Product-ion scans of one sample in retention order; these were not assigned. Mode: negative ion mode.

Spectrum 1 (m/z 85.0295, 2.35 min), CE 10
57.994 : 0.22; 85.030 : 1.00

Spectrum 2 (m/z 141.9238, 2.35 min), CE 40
59.014 : 0.69; 60.017 : 0.62; 99.926 : 0.46; 141.924 : 1.00

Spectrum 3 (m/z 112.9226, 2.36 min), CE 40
68.996 : 1.00; 112.923 : 0.16

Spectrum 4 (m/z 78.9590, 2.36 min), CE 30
56.853 : 0.20; 78.959 : 1.00

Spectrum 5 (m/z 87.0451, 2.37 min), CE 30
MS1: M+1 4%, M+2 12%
75.160 : 0.26; 78.572 : 0.30; 87.045 : 1.00

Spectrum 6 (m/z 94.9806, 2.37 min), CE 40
76.970 : 0.82; 94.981 : 1.00

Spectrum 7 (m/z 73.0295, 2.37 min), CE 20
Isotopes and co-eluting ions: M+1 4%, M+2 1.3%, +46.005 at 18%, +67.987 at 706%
53.763 : 1.00

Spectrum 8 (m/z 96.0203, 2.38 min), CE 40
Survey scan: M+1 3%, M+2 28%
96.020 : 1.00

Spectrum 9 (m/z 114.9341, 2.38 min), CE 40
71.050 : 0.04; 84.939 : 0.09; 86.954 : 0.05; 95.113 : 0.03; 97.931 : 0.22; 99.926 : 0.15; 114.934 : 1.00

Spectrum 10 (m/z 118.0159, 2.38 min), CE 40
61.988 : 0.06; 74.025 : 0.12; 90.010 : 0.20; 100.926 : 1.00; 118.016 : 0.43

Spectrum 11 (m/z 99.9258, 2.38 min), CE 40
62.516 : 0.03; 63.774 : 0.03; 99.926 : 1.00

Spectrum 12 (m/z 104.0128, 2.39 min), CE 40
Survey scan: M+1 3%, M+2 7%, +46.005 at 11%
57.501 : 0.05; 86.234 : 0.05; 94.039 : 0.06; 104.013 : 1.00

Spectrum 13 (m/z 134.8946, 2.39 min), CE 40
66.010 : 0.03; 93.021 : 0.01; 99.926 : 0.04; 108.032 : 0.01; 134.895 : 1.00

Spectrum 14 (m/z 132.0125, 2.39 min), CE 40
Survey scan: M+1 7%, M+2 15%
60.832 : 0.20; 95.649 : 0.21; 132.012 : 1.00

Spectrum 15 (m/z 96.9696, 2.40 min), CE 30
76.990 : 0.25; 78.959 : 1.00; 83.955 : 0.28; 84.037 : 0.22; 89.108 : 0.21; 96.970 : 0.86

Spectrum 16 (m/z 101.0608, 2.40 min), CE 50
57.035 : 0.07; 101.061 : 1.00

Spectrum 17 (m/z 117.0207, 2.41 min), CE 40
87.045 : 0.06; 90.010 : 0.02; 99.926 : 1.00; 117.021 : 0.23

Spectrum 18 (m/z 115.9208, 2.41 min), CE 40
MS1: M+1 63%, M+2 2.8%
99.926 : 0.39; 115.921 : 1.00

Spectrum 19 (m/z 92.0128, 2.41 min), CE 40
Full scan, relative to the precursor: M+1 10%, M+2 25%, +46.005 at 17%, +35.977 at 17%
65.015 : 0.81; 66.010 : 1.00; 84.816 : 0.20; 87.338 : 0.25

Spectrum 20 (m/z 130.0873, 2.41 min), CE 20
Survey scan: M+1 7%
130.054 : 0.01; 130.062 : 0.01; 130.087 : 1.00; 130.108 : 0.01; 130.113 : 0.01; 130.127 : 0.01

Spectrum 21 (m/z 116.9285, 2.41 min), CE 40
61.988 : 0.23; 66.010 : 0.15; 74.025 : 0.13; 90.010 : 0.66; 94.904 : 0.06; 100.926 : 1.00

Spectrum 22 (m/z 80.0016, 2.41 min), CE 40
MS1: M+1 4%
57.341 : 0.02; 72.347 : 0.02; 80.002 : 1.00

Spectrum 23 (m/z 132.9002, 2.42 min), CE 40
66.010 : 0.05; 100.934 : 0.07; 115.921 : 0.15; 132.900 : 1.00

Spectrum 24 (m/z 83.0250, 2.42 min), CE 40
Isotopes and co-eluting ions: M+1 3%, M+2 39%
61.959 : 0.05; 83.025 : 1.00

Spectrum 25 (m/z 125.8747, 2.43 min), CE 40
125.875 : 1.00; 125.900 : 0.13; 125.928 : 0.03; 126.020 : 0.02; 126.031 : 0.08

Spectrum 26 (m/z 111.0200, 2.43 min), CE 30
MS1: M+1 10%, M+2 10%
110.977 : 0.16; 111.000 : 0.15; 111.010 : 0.15; 111.020 : 1.00; 111.030 : 0.14

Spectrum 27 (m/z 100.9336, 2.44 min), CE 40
65.019 : 0.02; 100.934 : 1.00

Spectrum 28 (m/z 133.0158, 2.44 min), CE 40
66.010 : 0.16; 100.934 : 0.35; 115.921 : 1.00; 133.016 : 0.43

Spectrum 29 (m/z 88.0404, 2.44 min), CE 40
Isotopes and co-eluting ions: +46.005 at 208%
53.390 : 0.12; 65.239 : 0.13; 72.415 : 0.10; 72.538 : 0.10; 75.875 : 0.09; 76.478 : 0.11; 85.955 : 0.14; 88.040 : 1.00

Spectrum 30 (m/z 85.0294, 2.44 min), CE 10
57.993 : 0.30; 85.030 : 1.00

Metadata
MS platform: Thermo Orbitrap Exploris 120
This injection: run type: pooled QC; material: Colon; chromatography: HILIC; Atlantis Premier BEH Z-HILIC Column (2.1 × 100 mm, 1.7 μm)
Title: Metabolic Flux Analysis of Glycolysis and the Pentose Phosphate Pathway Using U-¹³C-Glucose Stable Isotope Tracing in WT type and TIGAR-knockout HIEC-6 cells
